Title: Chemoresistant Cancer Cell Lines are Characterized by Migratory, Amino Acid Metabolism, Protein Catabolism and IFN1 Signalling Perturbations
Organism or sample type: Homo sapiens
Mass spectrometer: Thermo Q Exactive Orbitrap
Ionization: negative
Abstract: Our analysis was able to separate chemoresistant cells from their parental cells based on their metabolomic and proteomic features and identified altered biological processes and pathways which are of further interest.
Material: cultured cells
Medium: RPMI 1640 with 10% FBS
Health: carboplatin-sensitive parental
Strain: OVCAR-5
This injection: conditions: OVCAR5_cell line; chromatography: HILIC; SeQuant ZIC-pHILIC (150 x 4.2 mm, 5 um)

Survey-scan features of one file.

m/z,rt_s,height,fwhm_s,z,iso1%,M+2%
205.8057,23,2.5e5,14,-,-,-
203.8140,26,3.1e5,6,-,-,-
205.7996,35,2.5e5,13,-,-,-
98.9336,38,2.8e6,36,-,-,-
205.8163,43,3.4e5,32,-,-,-
205.8116,54,4.1e5,36,-,-,-
203.8141,54,3.4e5,15,-,-,-
203.7973,57,2.4e5,5,-,-,-
296.7975,79,2.4e5,24,-,-,-
205.8057,82,2.8e5,26,-,-,-
481.5954,84,2.7e5,40,-,-,-
203.8021,86,2.4e5,16,-,-,-
205.7948,98,2.6e5,7,-,-,-
98.9336,104,2.8e6,44,-,-,-
224.8017,105,2.5e5,31,-,-,-
205.7994,106,2.8e5,13,-,-,-
294.7093,106,2.5e5,19,-,-,-
89.0242,108,1.2e6,15,-,-,-
205.8116,112,4.1e5,88,-,-,-
549.2704,113,2.4e5,56,-,-,-
203.8023,118,2.9e5,23,-,-,-
296.7975,118,2.5e5,15,-,-,-
205.8056,124,2.6e5,42,-,-,-
294.8189,124,2.3e5,11,-,-,-
205.8161,125,2.8e5,56,-,-,-
203.8140,134,3.7e5,79,-,-,-
479.6590,135,2.9e5,49,-,-,-
98.9335,137,2.8e6,12,-,-,-
100.9854,140,6.2e5,58,-,-,-
188.9035,142,2.5e5,16,-,-,-
392.7246,143,4.6e5,111,-,-,-
296.7974,143,2.6e5,13,-,-,-
371.2180,145,3.8e5,70,-,-,-
203.8142,145,3.1e5,5,-,-,-
205.8003,145,3.0e5,21,-,-,-
205.8163,147,2.9e5,17,-,-,-
248.8191,148,2.8e5,7,-,-,-
203.8141,156,3.2e5,13,-,-,-
207.8645,156,2.3e5,36,-,-,-
98.9336,157,2.8e6,12,-,-,-
205.8117,163,4.0e5,12,-,-,-
205.8116,168,3.8e5,12,-,-,-
296.7973,168,2.5e5,20,-,-,-
292.7328,175,2.6e5,7,-,-,-
205.8579,175,2.3e5,9,-,-,-
171.0659,176,3.3e5,76,-,-,-
741.4967,176,3.0e5,10,-,-,-
480.6228,176,2.9e5,12,-,-,-
205.8057,176,2.4e5,12,-,-,-
85.9485,176,2.3e5,9,-,-,-
565.5582,178,2.0e6,17,-,-,-
567.5564,178,7.7e5,36,-,-,-
656.4889,178,4.2e5,12,-,-,-
835.4512,178,3.2e5,6,-,-,-
205.8162,178,2.4e5,7,-,-,-
666.0589,178,2.4e5,5,-,-,-
793.5004,179,7.5e5,8,1,61,-
85.9506,179,6.2e5,6,-,-,-
797.5322,179,5.7e5,7,1,62,-
795.5159,179,5.4e5,5,1,47,-
332.1734,179,4.5e5,8,-,-,-
237.1239,179,3.9e5,26,-,-,-
791.4845,179,3.6e5,9,-,-,-
925.6191,179,2.3e5,5,-,-,-
287.1425,180,1.4e6,9,2,23,-
771.5162,180,1.4e6,7,1,64,-
465.3038,180,6.1e5,8,-,-,-
865.4995,180,4.9e5,8,1,61,-
585.2034,180,3.8e5,9,-,-,-
699.4493,180,3.6e5,5,-,-,-
280.1345,181,8.9e5,11,-,-,-
800.5442,181,8.8e5,9,1,65,-
571.1800,181,8.1e5,7,1,34,73
559.5643,181,7.0e5,17,-,-,-
650.4953,181,5.4e5,16,-,-,-
238.1082,181,4.8e5,16,-,-,-
218.8277,181,4.7e5,14,-,-,-
587.2006,181,4.7e5,8,-,-,-
909.5469,181,4.0e5,5,-,-,-
741.4249,181,3.5e5,11,-,-,-
875.5629,181,3.3e5,5,-,-,-
743.4849,181,3.3e5,7,-,-,-
454.6635,181,2.9e5,11,-,-,-
86.0620,181,2.8e5,7,-,-,-
585.5220,181,2.3e5,6,-,-,-
563.5600,182,2.6e6,56,-,-,-
535.2820,182,2.2e6,12,1,39,-
883.5324,182,1.8e6,8,1,53,-
719.4858,182,1.4e6,15,-,-,-
490.5957,182,1.4e6,16,-,-,-
654.4907,182,8.3e5,11,-,-,-
652.4928,182,8.3e5,14,-,-,-
581.5260,182,6.5e5,16,-,-,-
488.5980,182,5.1e5,15,-,-,-
802.5596,182,5.0e5,9,-,-,-
799.5451,182,4.6e5,7,-,-,-
579.5286,182,4.0e5,11,-,-,-
743.4234,182,3.7e5,7,-,-,-
911.5620,182,3.2e5,7,-,-,-
745.4300,182,3.0e5,10,-,-,-
